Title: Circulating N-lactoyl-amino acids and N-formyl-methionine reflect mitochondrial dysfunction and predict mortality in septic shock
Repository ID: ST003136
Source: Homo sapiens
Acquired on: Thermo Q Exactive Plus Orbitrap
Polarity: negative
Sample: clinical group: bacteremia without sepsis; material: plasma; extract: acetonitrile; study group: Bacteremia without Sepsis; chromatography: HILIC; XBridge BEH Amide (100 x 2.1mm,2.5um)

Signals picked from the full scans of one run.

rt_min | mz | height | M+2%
1.83 | 131.050 | 3.1e4 | -
1.85 | 114.020 | 6.4e5 | -
1.85 | 117.030 | 4.2e5 | -
1.85 | 134.895 | 2.3e5 | -
1.85 | 498.290 | 2.0e5 | -
1.85 | 88.012 | 1.1e5 | -
1.85 | 149.061 | 7.0e4 | -
1.85 | 223.985 | 4.6e4 | -
1.85 | 210.082 | 3.5e4 | -
1.85 | 213.186 | 3.3e4 | -
1.85 | 157.062 | 3.0e4 | -
1.87 | 134.007 | 4.9e5 | -
1.87 | 331.061 | 1.5e5 | -
1.87 | 268.997 | 9.3e4 | -
1.87 | 164.035 | 8.3e4 | -
1.87 | 136.892 | 7.9e4 | -
1.87 | 179.995 | 7.5e4 | -
1.87 | 367.038 | 6.4e4 | -
1.87 | 245.151 | 5.1e4 | -
1.87 | 465.180 | 5.0e4 | -
1.87 | 213.078 | 4.8e4 | -
1.87 | 239.129 | 4.6e4 | -
1.87 | 468.187 | 4.6e4 | -
1.87 | 301.087 | 4.1e4 | -
1.87 | 861.550 | 3.5e4 | -
1.89 | 85.005 | 6.4e5 | -
1.89 | 171.103 | 1.8e5 | -
1.89 | 80.965 | 1.2e5 | -
1.89 | 142.062 | 1.1e5 | -
1.89 | 197.118 | 1.0e5 | -
1.89 | 113.097 | 7.7e4 | -
1.89 | 389.138 | 7.2e4 | -
1.89 | 239.093 | 5.3e4 | -
1.89 | 471.197 | 5.1e4 | -
1.89 | 142.066 | 4.3e4 | -
1.89 | 253.135 | 4.0e4 | -
1.89 | 95.014 | 3.0e4 | -
1.89 | 126.031 | 3.0e4 | -
1.89 | 139.076 | 2.9e4 | -
1.91 | 631.114 | 9.4e4 | -
1.91 | 130.066 | 6.6e4 | -
1.91 | 115.046 | 6.0e4 | -
1.91 | 170.068 | 5.8e4 | -
1.91 | 516.549 | 4.7e4 | -
1.91 | 133.051 | 4.2e4 | -
1.91 | 82.030 | 3.3e4 | -
1.91 | 83.036 | 3.3e4 | -
1.93 | 374.082 | 6.6e5 | -
1.93 | 87.045 | 6.3e5 | -
1.93 | 362.041 | 3.0e5 | -
1.93 | 417.083 | 1.4e5 | -
1.93 | 414.073 | 1.4e5 | -
1.93 | 552.133 | 1.1e5 | 45
1.93 | 90.986 | 7.2e4 | -
1.93 | 600.139 | 6.3e4 | -
1.93 | 207.040 | 4.5e4 | -
1.93 | 517.199 | 3.9e4 | -
1.93 | 175.025 | 3.5e4 | -
1.93 | 155.033 | 3.1e4 | -
1.95 | 653.214 | 5.1e5 | 8
1.95 | 816.209 | 4.5e5 | -
1.95 | 434.045 | 4.2e5 | -
1.95 | 602.097 | 2.1e5 | -
1.95 | 516.188 | 1.6e5 | -
1.95 | 298.878 | 8.0e4 | -
1.95 | 122.025 | 7.8e4 | -
1.95 | 818.210 | 7.6e4 | -
1.95 | 175.051 | 5.7e4 | -
1.95 | 171.056 | 5.3e4 | -
1.95 | 384.023 | 4.8e4 | -
1.95 | 116.051 | 4.2e4 | -
1.95 | 654.188 | 3.9e4 | -
1.95 | 256.123 | 3.9e4 | -
1.95 | 311.140 | 3.9e4 | -
1.95 | 584.384 | 3.7e4 | -
1.95 | 396.063 | 3.4e4 | -
1.95 | 135.020 | 3.3e4 | -
1.97 | 120.045 | 7.7e4 | -
1.97 | 223.055 | 5.2e4 | -
1.97 | 283.076 | 4.3e4 | -
1.97 | 599.163 | 4.1e4 | -
1.97 | 286.604 | 3.6e4 | -
1.97 | 221.039 | 3.4e4 | -
1.97 | 235.046 | 3.2e4 | -
1.99 | 87.045 | 6.3e5 | -
1.99 | 398.971 | 3.0e5 | -
1.99 | 385.208 | 2.0e5 | -
1.99 | 197.043 | 1.3e5 | -
1.99 | 183.066 | 9.2e4 | -
1.99 | 160.040 | 6.2e4 | -
1.99 | 221.067 | 5.4e4 | -
1.99 | 108.046 | 4.7e4 | -
1.99 | 94.030 | 4.7e4 | -
1.99 | 200.129 | 4.3e4 | -
1.99 | 838.190 | 3.9e4 | -
1.99 | 114.056 | 3.3e4 | -
1.99 | 142.087 | 3.0e4 | -
2.01 | 207.089 | 6.6e5 | -
2.01 | 97.041 | 3.6e5 | -
2.01 | 299.032 | 2.3e5 | -
